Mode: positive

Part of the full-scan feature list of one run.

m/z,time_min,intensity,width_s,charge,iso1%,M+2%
201.974,0.73,2.0e2,5,-,-,-
125.987,0.73,4.3e2,5,-,-,-
328.896,0.73,2.4e2,4,-,-,-
202.970,0.73,2.1e2,4,-,-,-
131.127,0.74,6.7e2,2,-,-,-
114.104,0.74,2.9e2,3,-,-,-
146.167,0.74,2.3e2,4,-,-,-
320.864,0.77,1.8e3,2,1,24,47
336.844,0.77,5.6e2,2,-,-,-
236.906,0.77,3.8e2,2,-,-,-
404.828,0.78,3.1e2,2,-,-,-
716.622,0.79,4.5e2,2,-,-,-
464.730,0.79,3.7e2,3,-,-,-
548.692,0.79,3.3e2,3,-,-,-
214.843,0.79,2.7e2,3,-,-,-
290.844,0.79,2.6e3,3,-,-,-
206.884,0.79,1.5e3,3,-,-,-
542.733,0.79,1.1e3,2,-,-,-
122.923,0.79,1.1e3,3,-,-,-
292.847,0.79,9.8e2,3,-,-,-
458.771,0.79,8.9e2,2,-,-,-
544.733,0.79,6.6e2,2,-,-,-
208.885,0.79,4.4e2,3,-,-,-
460.768,0.79,4.1e2,2,-,-,-
124.923,0.79,2.3e2,3,-,-,-
378.980,0.81,1.4e3,2,-,-,-
222.987,0.81,7.4e2,3,-,-,-
210.972,0.81,5.4e2,2,-,-,-
392.997,0.82,8.2e2,2,-,-,-
309.923,0.82,7.4e2,2,-,-,-
222.029,0.82,2.9e2,3,-,-,-
213.076,0.82,2.7e2,2,-,-,-
224.987,0.82,2.5e2,2,-,-,-
175.117,0.83,9.5e2,4,-,-,-
104.100,0.84,1.0e3,13,-,-,-
185.032,0.84,8.5e2,4,-,-,-
644.675,0.84,6.9e2,3,-,-,-
147.075,0.84,6.4e2,10,-,-,-
240.865,0.84,6.1e2,4,-,-,-
139.915,0.84,5.0e2,4,-,-,-
171.017,0.84,4.0e2,5,-,-,-
104.353,0.84,3.5e2,2,-,-,-
105.111,0.84,2.6e2,5,-,-,-
130.046,0.85,8.7e2,10,-,-,-
104.405,0.85,3.0e2,2,-,-,-
184.073,0.85,2.5e2,8,-,-,-
252.972,0.85,5.9e2,4,-,-,-
148.060,0.85,5.3e2,12,-,-,-
215.017,0.85,2.5e2,5,-,-,-
454.878,0.85,2.1e2,4,-,-,-
353.924,0.85,2.0e2,4,-,-,-
138.054,0.89,5.8e2,9,-,-,-
353.083,0.89,2.3e2,3,-,-,-
263.013,0.91,9.1e2,5,-,-,-
614.921,0.91,3.2e2,2,-,-,-
482.030,0.91,2.8e2,2,-,-,-
513.963,0.91,3.2e3,3,1,21,38
988.978,0.91,6.8e2,3,-,-,-
499.954,0.91,6.2e2,2,1,18,32
133.060,0.91,4.0e2,10,-,-,-
990.980,0.91,3.6e2,3,1,49,-
974.972,0.91,2.3e2,4,-,-,-
645.166,0.92,4.3e2,8,1,29,17
951.019,0.92,3.5e2,6,1,38,60
622.082,0.92,2.2e2,4,-,-,-
462.002,0.92,2.0e2,4,-,-,-
476.009,0.93,1.9e3,6,1,18,26
570.113,0.93,8.3e2,7,-,-,-
398.052,0.93,7.0e2,7,-,-,-
397.057,0.93,5.8e2,7,-,-,-
935.034,0.93,4.2e2,7,1,45,71
475.174,0.93,2.0e2,7,-,-,-
783.100,0.94,7.0e2,3,1,30,36
745.141,0.94,6.4e2,5,1,30,-
277.030,0.94,3.9e2,5,-,-,-
308.086,0.95,1.6e3,6,1,18,10
382.058,0.95,5.0e2,4,-,-,-
277.033,0.95,4.4e2,5,-,-,-
665.178,0.95,2.1e2,4,-,-,-
118.086,0.96,3.4e2,3,-,-,-
555.132,0.97,4.3e2,5,-,-,-
116.066,0.97,7.8e2,9,1,14,-
584.126,0.97,5.8e2,6,-,-,-
571.105,0.97,4.4e2,7,1,47,30
490.161,0.97,4.0e2,7,-,-,-
586.116,0.97,3.4e2,5,-,-,-
505.158,0.97,3.1e2,6,1,36,-
913.065,0.97,3.0e2,6,1,43,50
833.107,0.97,2.8e2,6,-,-,-
554.137,0.97,2.2e2,4,-,-,-
358.094,0.98,2.3e3,6,1,20,17
196.042,0.98,1.6e3,6,-,-,-
585.112,0.98,1.2e3,6,1,25,21
568.178,0.98,7.4e2,6,1,27,-
553.119,0.98,7.2e2,4,-,-,-
612.169,0.98,4.8e2,7,1,39,-
802.144,0.98,4.3e2,5,1,56,53
504.168,0.98,3.7e2,6,-,-,-
614.127,0.98,3.1e2,5,-,-,-
473.162,0.98,2.9e2,3,-,-,-
